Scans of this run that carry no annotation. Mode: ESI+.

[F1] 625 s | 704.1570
(87.0438 2169);
(117.0893 1017);
(215.1413 1556);
(247.1509 931);
(365.1352 10000);
(619.4029 992);
(679.4549 956);
(687.1459 1422);
(700.4851 1042);
(700.9756 931);
(701.4895 1630);
(701.5661 1299);
(702.5311 907);
(704.1531 3445)

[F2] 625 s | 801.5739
(99.0802 2145);
(101.0990 2695);
(117.0930 5044);
(157.1212 2231);
(175.1349 3044);
(422.2883 3071);
(447.2934 2115);
(467.3141 3015);
(525.3502 2581);
(554.8728 2869);
(799.5414 2783);
(799.6142 2551);
(799.9160 2666);
(801.5686 10000)

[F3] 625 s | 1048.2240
(87.0449 542);
(184.8874 601);
(435.3080 493);
(1018.7096 1124);
(1019.2054 779);
(1044.2235 1479);
(1044.7284 1963);
(1045.2441 2466);
(1045.7396 1084);
(1046.2483 1055);
(1046.5652 513);
(1046.6290 1243);
(1046.7037 10000);
(1048.2296 6734)

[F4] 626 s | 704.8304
(87.0442 2065);
(117.0909 1927);
(175.1322 1225);
(186.1233 1896);
(233.1701 1044);
(365.1365 10000);
(366.1400 2045);
(380.2419 1065);
(679.4631 1342);
(686.8080 1278);
(701.3336 969);
(701.5298 1299);
(702.5035 1001);
(704.8367 2588)

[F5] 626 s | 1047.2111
(87.0455 817);
(99.0802 490);
(329.1890 399);
(1018.6724 417);
(1018.7201 681);
(1019.2233 435);
(1019.7009 399);
(1023.6928 608);
(1024.2034 817);
(1037.2394 563);
(1044.2347 2739);
(1044.7328 2006);
(1045.2430 2522);
(1047.2135 10000)

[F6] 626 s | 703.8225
(81.0328 1687);
(87.0435 4612);
(117.0906 1873);
(175.1343 1687);
(244.1665 1455);
(306.2058 1439);
(365.1350 10000);
(366.1371 2849);
(389.2385 1564);
(409.2654 1409);
(699.9682 1796);
(700.4888 1532);
(701.4728 1578);
(703.8220 2136)

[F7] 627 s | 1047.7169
(87.0430 557);
(737.4911 260);
(1018.7236 693);
(1019.1992 266);
(1019.7234 551);
(1023.7087 533);
(1024.2048 310);
(1024.7140 322);
(1044.2335 594);
(1044.7311 1418);
(1045.2382 2620);
(1045.6647 347);
(1045.7518 1263);
(1047.7179 10000)

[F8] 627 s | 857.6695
(117.0904 529);
(283.2628 896);
(409.2708 472);
(554.8716 603);
(686.8048 489);
(802.8968 782);
(803.2238 1124);
(815.5557 627);
(853.5613 945);
(854.5609 700);
(854.6004 1002);
(855.6040 928);
(855.6504 717);
(857.6712 10000)

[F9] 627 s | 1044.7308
(87.0418 2109);
(117.0911 3555);
(175.1292 2266);
(203.1226 2031);
(226.9324 2070);
(389.2517 1758);
(563.3816 1758);
(679.4393 1797);
(911.6223 2109);
(1023.6960 2422);
(1024.2179 2109);
(1024.6965 2461);
(1041.7197 1992);
(1044.7427 10000)

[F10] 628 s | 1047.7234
(87.0435 640);
(200.1207 283);
(203.1273 288);
(621.4096 347);
(1018.6961 315);
(1023.7081 704);
(1024.2032 420);
(1024.7040 443);
(1044.2330 1092);
(1044.7448 809);
(1045.2361 1219);
(1045.7458 1243);
(1046.2179 439);
(1047.7211 10000)

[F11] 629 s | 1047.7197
(87.0434 955);
(706.1611 206);
(737.4992 310);
(1019.2038 213);
(1024.2218 276);
(1024.6915 202);
(1025.2021 270);
(1043.2946 186);
(1044.2355 1113);
(1044.7261 1525);
(1045.2365 1261);
(1045.7500 1274);
(1045.8503 256);
(1047.7223 10000)

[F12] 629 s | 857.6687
(101.0958 392);
(157.1239 513);
(186.1259 422);
(283.2640 410);
(284.2683 404);
(389.2415 380);
(447.2995 525);
(467.3163 422);
(802.8889 519);
(803.2408 898);
(853.5693 917);
(853.7134 513);
(854.2666 440);
(857.6703 10000)

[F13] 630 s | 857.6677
(99.0796 390);
(117.0927 567);
(283.2579 375);
(383.2585 319);
(467.3027 360);
(524.3406 405);
(583.4067 329);
(803.5581 942);
(853.5777 466);
(853.6098 507);
(853.7207 436);
(855.6337 446);
(855.6721 385);
(857.6714 10000)

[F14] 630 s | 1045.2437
(87.0438 6318);
(186.1180 2207);
(233.1789 2340);
(679.4562 3812);
(795.5412 3411);
(911.6259 3076);
(1024.2057 4747);
(1024.6927 2941);
(1041.7402 2809);
(1041.7913 2674);
(1042.7469 2941);
(1043.2682 2407);
(1043.6740 1906);
(1045.2510 10000)

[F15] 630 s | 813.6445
(283.2581 569);
(284.2654 706);
(389.7734 353);
(428.3002 288);
(482.9703 288);
(514.3627 288);
(702.4929 324);
(706.1711 461);
(719.1826 266);
(809.6431 374);
(810.6957 324);
(811.6060 713);
(811.6560 497);
(813.6416 10000)

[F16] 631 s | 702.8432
(87.0445 6665);
(117.0925 10000);
(175.1323 4883);
(186.1246 4719);
(200.1193 5469);
(233.1768 5796);
(244.1691 5542);
(267.1783 4836);
(305.8750 4624);
(365.1356 5376);
(438.2879 6899);
(505.3334 5469);
(621.4139 5000);
(699.4866 5352)

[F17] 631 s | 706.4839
(81.0314 214);
(87.0444 311);
(117.0900 450);
(186.1256 218);
(215.1470 259);
(305.8704 296);
(325.2216 240);
(365.1357 957);
(447.2925 205);
(703.8168 255);
(704.1508 314);
(704.4932 549);
(704.8323 669);
(706.4846 10000)

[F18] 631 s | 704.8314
(87.0434 4707);
(117.0904 4150);
(175.1343 2881);
(267.1755 3167);
(273.1849 2112);
(305.8687 2510);
(325.2159 2396);
(365.1346 10000);
(389.2528 2097);
(438.2879 2866);
(447.2953 3423);
(563.3776 2368);
(679.4629 3723);
(704.8296 4038)

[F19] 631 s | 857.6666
(284.2628 335);
(467.3059 482);
(583.3972 472);
(802.8885 685);
(803.2303 467);
(803.5605 417);
(803.8804 721);
(853.5373 477);
(853.5893 833);
(854.5816 594);
(855.5968 330);
(855.6376 356);
(855.6905 406);
(857.6664 10000)

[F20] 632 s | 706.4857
(117.0921 309);
(186.1250 210);
(305.8741 262);
(325.2176 232);
(365.1352 739);
(389.2500 216);
(438.2925 210);
(467.3074 251);
(679.4645 216);
(703.8181 227);
(704.1497 358);
(704.4984 515);
(704.8350 513);
(706.4866 10000)

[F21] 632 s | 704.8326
(99.0798 2529);
(117.0899 4150);
(186.1256 2355);
(233.1757 3369);
(286.8586 2856);
(305.8744 3845);
(325.2205 2810);
(365.1370 5850);
(447.2921 2494);
(496.8331 2810);
(505.3356 2856);
(554.3672 2693);
(679.4666 4685);
(704.8325 10000)

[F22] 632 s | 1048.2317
(87.0444 605);
(203.1293 272);
(563.3892 242);
(679.4684 254);
(737.4982 233);
(853.5826 206);
(1024.2084 226);
(1044.2230 634);
(1044.7253 618);
(1045.2341 1039);
(1045.7510 1089);
(1046.2557 851);
(1046.7064 3829);
(1048.2301 10000)

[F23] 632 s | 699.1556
(87.0427 7090);
(117.0903 6143);
(157.1169 4333);
(175.1338 5430);
(313.1991 3977);
(389.2612 4778);
(409.2696 4600);
(438.2901 6616);
(447.2947 10000);
(467.3094 4895);
(679.4664 4214);
(696.1376 4866);
(696.4637 7803);
(696.7996 5610)

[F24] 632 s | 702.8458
(87.0432 4512);
(117.0915 10000);
(157.1207 5049);
(267.1791 5986);
(365.1366 5986);
(389.2512 4875);
(409.2642 5620);
(438.2879 4741);
(447.2947 6157);
(525.3549 5718);
(563.3734 6519);
(621.4241 6138);
(679.4589 4856);
(699.4836 5278)

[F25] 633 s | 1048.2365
(563.3843 156);
(737.5168 166);
(795.5474 360);
(853.5798 183);
(1023.7150 178);
(1024.1954 260);
(1044.2310 374);
(1044.7275 511);
(1045.2560 1049);
(1045.7540 945);
(1046.0759 158);
(1046.2554 600);
(1046.7064 2903);
(1048.2334 10000)

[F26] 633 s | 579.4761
(89.0612 505);
(101.0698 659);
(243.9439 582);
(267.1553 444);
(282.2896 567);
(295.2013 1700);
(325.2018 444);
(366.1351 659);
(409.2247 490);
(535.0082 490);
(576.4216 980);
(576.5049 567);
(577.4918 459);
(579.4786 10000)

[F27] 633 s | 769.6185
(101.0690 284);
(228.9982 199);
(284.2647 284);
(427.0251 193);
(456.4579 215);
(723.4637 268);
(734.8873 204);
(754.7401 199);
(765.5356 252);
(766.6102 537);
(766.6570 376);
(767.5289 268);
(767.6198 634);
(769.6170 10000)

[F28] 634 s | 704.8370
(99.0795 2937);
(117.0907 5005);
(186.1249 3447);
(267.1770 3364);
(325.2195 4280);
(365.1361 9868);
(389.2538 6826);
(438.2900 3782);
(447.2937 5566);
(467.3102 3865);
(496.8350 3721);
(621.4200 4175);
(679.4633 5601);
(704.8339 10000)

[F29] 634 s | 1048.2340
(621.4199 278);
(679.4619 207);
(737.4923 290);
(795.5571 212);
(853.5801 186);
(911.6596 170);
(912.6262 197);
(1023.7096 215);
(1044.7267 255);
(1045.2480 808);
(1045.7570 1252);
(1046.2517 623);
(1046.7100 1920);
(1048.2340 10000)

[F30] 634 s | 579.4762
(156.9497 744);
(213.0659 790);
(226.9534 721);
(267.1528 744);
(295.2045 6118);
(325.2940 1116);
(337.1035 837);
(456.2681 698);
(559.8506 1256);
(567.0102 698);
(576.4183 2163);
(577.3891 1209);
(577.5018 1232);
(579.4780 10000)

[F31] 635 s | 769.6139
(87.0449 226);
(101.0696 589);
(283.2630 215);
(706.1570 226);
(706.4658 204);
(765.5104 211);
(765.5986 389);
(766.4957 219);
(766.6568 359);
(767.5274 238);
(767.5784 392);
(767.6461 347);
(767.8680 279);
(769.6149 10000)

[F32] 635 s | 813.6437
(283.2616 306);
(284.2661 629);
(706.1428 323);
(706.5013 344);
(706.8375 260);
(809.6889 470);
(810.5816 419);
(810.7021 264);
(810.8935 277);
(811.5983 440);
(811.6998 239);
(811.8856 348);
(812.0563 247);
(813.6447 10000)

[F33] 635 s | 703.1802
(117.0894 7295);
(305.8717 7827);
(365.1335 6538);
(389.2501 7729);
(409.2683 6377);
(438.2855 6523);
(438.7903 5684);
(447.2934 6650);
(467.3108 10000);
(496.3277 6455);
(505.3344 5859);
(525.3561 5586);
(563.3773 5894);
(679.4600 7520)

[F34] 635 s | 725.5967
(87.0428 640);
(685.4340 10000);
(686.4434 3877);
(687.4457 919);
(705.4747 551);
(706.1510 3110);
(706.4796 3398);
(706.8228 2222);
(707.1605 751);
(722.5150 600);
(723.5051 863);
(723.5914 959);
(723.8483 632);
(725.5915 9072)

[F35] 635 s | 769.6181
(101.0701 175);
(705.4523 134);
(706.1509 137);
(706.4966 192);
(765.5791 128);
(765.6684 253);
(766.6119 340);
(766.6618 303);
(767.1841 131);
(767.5454 186);
(767.6252 175);
(767.6902 230);
(768.0195 169);
(769.6160 10000)

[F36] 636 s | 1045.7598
(117.0892 1328);
(175.1319 1376);
(505.3381 1877);
(563.3808 1364);
(621.4142 1519);
(679.4643 1854);
(737.5030 1448);
(795.5618 2416);
(853.5788 1376);
(854.5898 1208);
(911.6337 1508);
(969.6837 1448);
(1044.2268 2559);
(1045.7516 10000)

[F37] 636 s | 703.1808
(99.0801 5195);
(117.0912 8530);
(267.1764 6792);
(325.2190 6079);
(365.1338 5996);
(389.2545 6328);
(409.2674 4775);
(438.2817 4832);
(447.2914 7856);
(496.3309 6641);
(505.3353 7031);
(563.3801 5098);
(621.4108 5083);
(679.4634 10000)

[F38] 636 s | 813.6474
(87.0442 353);
(117.0912 317);
(283.2628 357);
(284.2656 255);
(371.2446 228);
(706.8155 312);
(810.6147 214);
(810.7115 312);
(811.5588 196);
(811.6244 353);
(811.6780 295);
(811.9638 205);
(812.0594 281);
(813.6434 10000)

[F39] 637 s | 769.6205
(101.0705 443);
(283.2660 237);
(365.1344 198);
(369.2308 163);
(706.1505 287);
(706.4825 210);
(719.4839 186);
(765.6525 361);
(766.4946 179);
(766.5923 342);
(766.8658 198);
(767.5438 194);
(767.6160 462);
(769.6149 10000)

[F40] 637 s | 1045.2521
(87.0450 2119);
(117.0918 2416);
(389.2636 1398);
(563.3788 1921);
(621.4183 2754);
(622.4159 1271);
(679.4650 2656);
(737.5099 2485);
(738.5143 1793);
(795.5518 3008);
(853.5846 1653);
(854.5760 2119);
(911.6406 1384);
(1045.2504 10000)

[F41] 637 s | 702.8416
(81.0310 8677);
(99.0804 7754);
(186.1219 8857);
(247.8307 8423);
(305.8719 7651);
(389.2502 9390);
(409.2670 8677);
(438.2877 7852);
(447.2941 9644);
(505.3289 9844);
(563.3728 8799);
(621.4205 7930);
(679.4568 10000);
(699.4860 8896)

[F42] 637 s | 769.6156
(101.0738 247);
(283.2639 200);
(284.2682 443);
(309.2756 195);
(699.5545 169);
(706.1501 169);
(749.5057 169);
(765.6300 274);
(765.6722 330);
(766.4836 174);
(766.6188 308);
(767.5127 304);
(767.6329 178);
(769.6149 10000)

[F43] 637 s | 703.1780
(99.0808 7129);
(117.0905 6367);
(267.1782 5425);
(305.8730 5742);
(325.2216 4563);
(365.1376 6685);
(389.2508 6450);
(438.2865 4631);
(447.2893 7876);
(496.3344 4883);
(505.3303 6978);
(563.3804 5547);
(621.4223 6865);
(679.4624 10000)

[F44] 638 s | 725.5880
(87.0440 600);
(685.4360 5063);
(686.4417 2573);
(706.1534 2913);
(706.4827 2649);
(706.8233 1071);
(707.1512 1130);
(722.5091 443);
(722.6294 519);
(723.1627 676);
(723.4924 616);
(723.5261 589);
(723.8285 476);
(725.5886 10000)

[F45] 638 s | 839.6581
(117.0909 247);
(309.2828 312);
(397.2666 296);
(579.4040 455);
(682.6320 625);
(707.1513 252);
(820.5428 406);
(835.6805 373);
(836.6056 439);
(836.6532 263);
(837.0314 302);
(837.5994 356);
(837.6652 367);
(839.6570 10000)

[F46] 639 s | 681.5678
(337.1061 4685);
(338.1077 875);
(365.1336 10000);
(366.1440 2578);
(367.1441 517);
(551.3347 823);
(607.3885 375);
(615.4964 414);
(663.4495 772);
(664.4587 420);
(678.4116 1164);
(679.4316 369);
(679.4605 420);
(681.5618 4407)

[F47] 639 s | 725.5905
(87.0437 290);
(685.4380 3147);
(686.4366 1388);
(687.4364 344);
(706.1523 1945);
(706.4859 2024);
(706.8201 1555);
(707.1562 526);
(723.1865 360);
(723.5027 849);
(723.5739 321);
(723.6028 383);
(723.8369 422);
(725.5903 10000)

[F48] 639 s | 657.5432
(203.1284 576);
(337.1063 1097);
(345.1844 737);
(345.2374 5483);
(346.2417 1763);
(371.2462 648);
(588.5356 2681);
(589.5394 971);
(654.4457 720);
(654.9315 1870);
(655.4871 935);
(655.5614 576);
(655.9429 737);
(657.5411 10000)

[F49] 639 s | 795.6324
(99.0801 740);
(117.0910 1155);
(157.1197 558);
(309.2842 602);
(325.2242 718);
(447.2898 447);
(485.2928 431);
(706.4828 409);
(747.4871 525);
(791.6838 486);
(793.4891 3977);
(793.5476 724);
(793.6488 486);
(795.6345 10000)

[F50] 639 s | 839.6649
(87.0445 594);
(280.2704 291);
(309.2528 253);
(309.2805 892);
(640.4321 253);
(664.6224 272);
(821.8855 310);
(835.6099 348);
(835.7199 278);
(836.2277 316);
(836.6369 323);
(837.4968 348);
(837.6492 373);
(839.6595 10000)

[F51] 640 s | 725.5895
(81.0316 308);
(87.0441 565);
(337.1054 269);
(685.4359 3013);
(686.4459 1298);
(706.1493 2241);
(706.4847 2194);
(706.8207 1257);
(707.1496 783);
(722.5151 331);
(723.1693 526);
(723.5058 1168);
(723.8323 381);
(725.5905 10000)

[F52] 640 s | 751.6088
(465.3271 545);
(466.3380 459);
(467.3401 409);
(706.1430 875);
(706.4724 1003);
(725.8309 796);
(748.4970 660);
(748.5995 502);
(749.4519 409);
(749.5108 645);
(749.6052 1448);
(749.8354 925);
(749.9854 552);
(751.6060 10000)

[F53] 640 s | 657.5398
(140.8336 829);
(292.1528 673);
(337.1091 695);
(345.2063 1144);
(345.2406 7847);
(346.2422 2734);
(557.4283 829);
(587.5505 695);
(654.4244 1188);
(655.4564 1412);
(655.5220 1211);
(655.6216 718);
(655.8704 718);
(657.5367 10000)

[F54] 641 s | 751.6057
(465.3237 276);
(706.1567 685);
(706.4901 786);
(706.8389 276);
(747.6104 276);
(748.5126 833);
(748.6321 357);
(748.8312 314);
(749.0127 391);
(749.1672 391);
(749.4971 1610);
(749.6022 600);
(749.8442 1157);
(751.6059 10000)

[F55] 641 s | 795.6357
(99.0807 648);
(117.0906 454);
(291.2194 288);
(467.3124 566);
(525.3364 279);
(554.3804 319);
(706.4724 432);
(707.4846 301);
(747.4952 283);
(792.0421 306);
(792.6390 382);
(793.4918 2410);
(793.5813 436);
(795.6297 10000)

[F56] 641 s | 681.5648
(101.0757 523);
(337.1053 5190);
(338.1016 935);
(365.0576 486);
(365.1362 10000);
(366.1420 3032);
(367.1472 762);
(607.3896 468);
(663.4610 830);
(664.4568 431);
(678.4102 812);
(679.4166 523);
(679.5477 1009);
(681.5626 7612)

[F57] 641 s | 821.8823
(117.0909 633);
(177.1165 439);
(445.2845 413);
(501.3188 457);
(737.9984 413);
(786.5400 791);
(803.2281 1230);
(803.5732 817);
(817.8854 448);
(819.5975 571);
(819.6503 562);
(819.9011 2074);
(820.2274 1415);
(821.8901 10000)

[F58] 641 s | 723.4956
(87.0418 2634);
(175.1344 1615);
(283.2632 6978);
(387.2363 1196);
(685.4327 10000);
(686.4406 2859);
(706.1473 2117);
(706.4886 1163);
(720.4912 1438);
(720.6243 2681);
(721.5106 2747);
(721.6380 1309);
(721.8434 1567);
(723.5045 5542)

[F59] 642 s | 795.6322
(101.0964 310);
(117.0901 286);
(175.1332 259);
(305.8717 286);
(309.2738 291);
(438.2818 379);
(447.2893 280);
(496.3299 251);
(505.3311 256);
(706.1534 248);
(747.5017 291);
(792.5291 328);
(793.4913 1808);
(795.6329 10000)

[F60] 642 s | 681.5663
(157.1226 302);
(337.1058 3982);
(338.1035 988);
(365.1367 10000);
(366.1397 2566);
(367.1414 443);
(607.3955 403);
(641.9338 302);
(663.4636 503);
(678.4142 709);
(679.4515 635);
(679.5483 494);
(681.5651 8599)

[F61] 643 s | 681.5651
(337.1054 5449);
(338.1078 1085);
(351.2432 452);
(365.1354 10000);
(366.1386 3374);
(495.2621 490);
(551.3406 357);
(663.4563 663);
(664.4583 529);
(678.4106 688);
(679.4239 706);
(679.4594 538);
(679.5488 452);
(681.5671 9888)

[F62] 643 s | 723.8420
(81.0322 1581);
(87.0445 4910);
(117.0919 1980);
(283.2643 3933);
(437.3008 1157);
(685.4377 10000);
(686.4374 4729);
(706.1525 1927);
(720.4753 1298);
(720.6389 3123);
(721.5136 1890);
(721.5992 1337);
(721.8500 1118);
(723.8326 3638)

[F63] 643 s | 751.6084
(87.0451 341);
(465.3240 287);
(706.1572 454);
(725.5009 337);
(725.8199 364);
(748.1690 305);
(748.4941 337);
(748.8289 301);
(749.0149 278);
(749.4977 862);
(749.5613 418);
(749.6221 314);
(749.8336 400);
(751.6120 10000)

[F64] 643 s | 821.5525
(229.1406 1395);
(565.4195 949);
(686.4368 849);
(706.4862 921);
(802.8882 1482);
(803.2238 1957);
(803.5704 1425);
(804.2197 849);
(806.8925 1080);
(817.5759 1295);
(817.6479 878);
(819.5742 2259);
(819.8874 3022);
(821.5504 10000)

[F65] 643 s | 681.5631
(337.1046 4622);
(338.1065 731);
(365.1342 7710);
(366.1382 1809);
(367.1490 355);
(663.4517 599);
(664.4672 482);
(677.4116 284);
(678.4163 1082);
(679.4694 568);
(679.5240 355);
(681.5634 10000)

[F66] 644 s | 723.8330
(87.0443 2542);
(117.0923 1520);
(283.2602 5430);
(284.2634 1226);
(441.2976 996);
(685.4349 10000);
(686.4393 3435);
(706.1562 1967);
(706.4931 1788);
(720.6312 2184);
(721.5064 2375);
(721.5732 1508);
(721.6222 1251);
(723.8359 3269)

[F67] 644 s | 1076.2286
(81.0313 598);
(87.0453 877);
(203.1258 426);
(345.1755 336);
(654.9269 401);
(1047.7239 967);
(1048.2432 852);
(1048.7585 491);
(1053.7374 459);
(1072.2859 352);
(1073.2556 1146);
(1073.7505 1982);
(1074.2482 1482);
(1076.2306 10000)

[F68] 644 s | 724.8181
(87.0446 867);
(283.2609 593);
(284.2662 776);
(685.4339 4334);
(686.4476 1050);
(706.1492 1855);
(706.4835 1201);
(706.8251 598);
(709.8113 603);
(721.5292 684);
(721.6292 644);
(722.5164 679);
(723.1600 1693);
(724.8190 10000)

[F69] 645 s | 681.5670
(337.1051 3306);
(338.1063 493);
(365.1372 6782);
(366.1383 1678);
(367.1475 221);
(551.3260 254);
(632.4218 305);
(663.4354 232);
(663.4625 268);
(678.4117 1135);
(678.4693 207);
(679.4304 403);
(679.5585 319);
(681.5642 10000)

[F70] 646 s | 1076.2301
(81.0329 326);
(87.0441 682);
(706.4865 344);
(738.5089 285);
(1047.7277 302);
(1048.2264 522);
(1048.7279 302);
(1052.7228 480);
(1053.2185 486);
(1053.7227 291);
(1073.2490 1351);
(1073.7478 1097);
(1074.2656 1914);
(1076.2284 10000)

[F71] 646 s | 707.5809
(157.1009 761);
(273.1888 789);
(365.1363 6756);
(366.1335 1011);
(389.2571 1221);
(409.2705 1107);
(438.2848 1260);
(467.3163 971);
(704.4890 885);
(704.8311 1339);
(705.1740 993);
(705.4687 1385);
(705.8248 1397);
(707.5817 10000)

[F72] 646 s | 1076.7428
(87.0449 738);
(203.1208 332);
(215.1435 237);
(853.6002 242);
(860.9469 231);
(1048.2305 316);
(1052.7526 360);
(1053.2064 310);
(1073.2559 1329);
(1073.7532 1205);
(1074.2344 800);
(1074.2782 828);
(1074.7590 969);
(1076.7402 10000)

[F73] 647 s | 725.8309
(81.0306 448);
(87.0448 506);
(117.0901 475);
(305.8740 321);
(389.2502 338);
(447.2990 367);
(679.4540 314);
(685.4399 1629);
(686.4379 627);
(723.1700 552);
(723.5021 1170);
(723.8367 1079);
(724.1782 1286);
(725.8323 10000)

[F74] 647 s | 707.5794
(157.1230 627);
(267.1794 872);
(305.8731 532);
(325.2143 503);
(365.1378 4555);
(438.2892 886);
(447.2918 608);
(467.3150 709);
(704.4855 1116);
(704.8420 915);
(705.1626 877);
(705.4772 1058);
(705.7925 833);
(707.5811 10000)

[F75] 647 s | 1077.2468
(87.0438 581);
(203.1158 307);
(371.2491 281);
(678.8893 313);
(1052.7322 418);
(1053.2241 509);
(1053.7235 424);
(1073.2411 1293);
(1073.7601 1143);
(1074.2461 1384);
(1074.7653 1273);
(1075.2831 1253);
(1075.7252 7940);
(1077.2518 10000)

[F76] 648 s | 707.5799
(99.0802 353);
(175.1332 395);
(302.2121 404);
(365.1353 3634);
(366.1363 1326);
(409.2598 362);
(438.2952 433);
(467.3056 370);
(704.4774 736);
(704.9714 484);
(705.1661 480);
(705.4740 1077);
(705.8108 976);
(707.5777 10000)

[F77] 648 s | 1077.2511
(87.0442 356);
(447.2937 275);
(911.6144 288);
(969.6721 252);
(1052.7067 383);
(1073.2579 594);
(1073.7537 779);
(1074.2452 707);
(1074.3147 284);
(1074.7817 1705);
(1075.2770 806);
(1075.5211 266);
(1075.7281 5996);
(1077.2522 10000)

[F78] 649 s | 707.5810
(117.0919 462);
(233.1732 361);
(305.8754 539);
(325.2224 438);
(331.2257 349);
(365.1364 4890);
(366.1376 802);
(704.4960 591);
(704.8242 454);
(704.8580 515);
(704.9642 381);
(705.4628 1244);
(705.7979 1232);
(707.5790 10000)

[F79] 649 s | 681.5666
(337.1053 1788);
(338.1097 436);
(365.1361 5078);
(366.1393 1331);
(439.2091 158);
(663.4625 165);
(664.4650 200);
(678.4133 364);
(679.4114 223);
(679.4682 260);
(679.5564 276);
(681.5661 10000)

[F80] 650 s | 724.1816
(87.0437 2156);
(99.0803 2476);
(117.0898 3623);
(215.1460 2476);
(244.1650 2676);
(267.1783 2825);
(283.2650 2925);
(305.8724 2686);
(331.2328 2146);
(467.3016 2185);
(505.3406 2196);
(525.3594 2844);
(685.4377 7583);
(724.1806 10000)

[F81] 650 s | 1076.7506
(87.0446 291);
(99.0798 217);
(117.0937 383);
(186.1223 282);
(795.5447 333);
(853.5836 259);
(911.6157 356);
(969.7056 245);
(1053.2374 259);
(1073.2457 804);
(1073.7550 1049);
(1074.2506 1002);
(1074.7773 1437);
(1076.7463 10000)

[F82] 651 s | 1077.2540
(117.0915 299);
(737.5055 255);
(795.5413 315);
(796.5520 339);
(853.5786 271);
(970.6626 283);
(1053.7119 327);
(1073.2495 800);
(1073.7742 440);
(1074.2612 1249);
(1074.7793 1406);
(1075.2661 760);
(1075.7253 1903);
(1077.2535 10000)

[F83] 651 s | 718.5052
(81.0311 3857);
(87.0437 4641);
(233.1745 3652);
(244.1591 3584);
(283.2623 10000);
(325.2241 3755);
(331.2072 4062);
(389.2352 3550);
(438.2892 7202);
(496.3345 7031);
(505.3360 5664);
(554.3780 3926);
(563.3691 4880);
(679.4598 5322)

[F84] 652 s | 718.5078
(99.0778 4771);
(117.0910 8027);
(157.1241 6313);
(186.1253 5000);
(233.1774 6548);
(267.1784 6611);
(283.2625 10000);
(305.8759 4868);
(438.2785 5132);
(447.2892 6284);
(496.3277 6611);
(505.3315 4802);
(525.3566 6055);
(621.4221 5493)

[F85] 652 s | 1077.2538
(186.1241 268);
(505.3327 254);
(737.4978 257);
(796.5545 328);
(911.6414 222);
(1029.7151 243);
(1052.7159 264);
(1073.2393 314);
(1073.7488 278);
(1074.2734 1068);
(1074.7620 603);
(1075.2797 818);
(1075.7344 1561);
(1077.2517 10000)

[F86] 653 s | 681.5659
(101.0680 146);
(285.2694 148);
(337.1042 2673);
(338.1049 353);
(365.1342 4146);
(366.1391 1009);
(367.1390 253);
(438.2856 144);
(663.4473 333);
(678.4054 387);
(679.4243 248);
(681.5636 10000)

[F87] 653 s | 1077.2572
(389.2491 189);
(563.3888 200);
(564.3759 196);
(737.5092 221);
(795.5397 467);
(853.5823 275);
(1073.7544 221);
(1074.0149 203);
(1074.2429 549);
(1074.2787 624);
(1074.7766 1116);
(1075.2843 813);
(1075.7393 1433);
(1077.2509 10000)

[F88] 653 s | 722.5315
(117.0915 9019);
(283.2638 9175);
(306.2075 4653);
(331.2108 4788);
(364.2533 4788);
(438.2838 5674);
(447.2957 7021);
(496.3307 4961);
(505.3327 10000);
(525.3522 6558);
(554.3674 4827);
(621.4211 5962);
(679.4622 8345);
(685.4335 7036)

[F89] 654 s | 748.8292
(309.2784 1948);
(615.5753 1963);
(677.5970 1304);
(725.5038 8711);
(725.7610 1276);
(725.8337 10000);
(726.1548 5874);
(726.5025 2737);
(726.8304 1661);
(744.8281 1591);
(745.1678 2507);
(745.5175 2048);
(745.5748 1218);
(746.6513 2435)

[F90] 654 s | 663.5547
(200.1247 355);
(216.9236 221);
(226.9553 211);
(311.2943 488);
(365.1296 262);
(416.2694 211);
(439.2079 211);
(481.3127 206);
(495.2609 303);
(551.3194 206);
(661.4476 1249);
(661.5496 211);
(661.7857 596);
(663.5516 10000)

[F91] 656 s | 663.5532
(87.0439 195);
(101.0720 207);
(186.0434 203);
(258.1738 174);
(311.2973 348);
(337.1008 219);
(365.1394 319);
(495.2693 298);
(551.3208 199);
(660.4319 273);
(660.5218 273);
(661.4521 1309);
(661.7852 799);
(663.5547 10000)

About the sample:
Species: Homo sapiens
Mass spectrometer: maXis
Material: feces
Data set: Danone fermentation study
Accession: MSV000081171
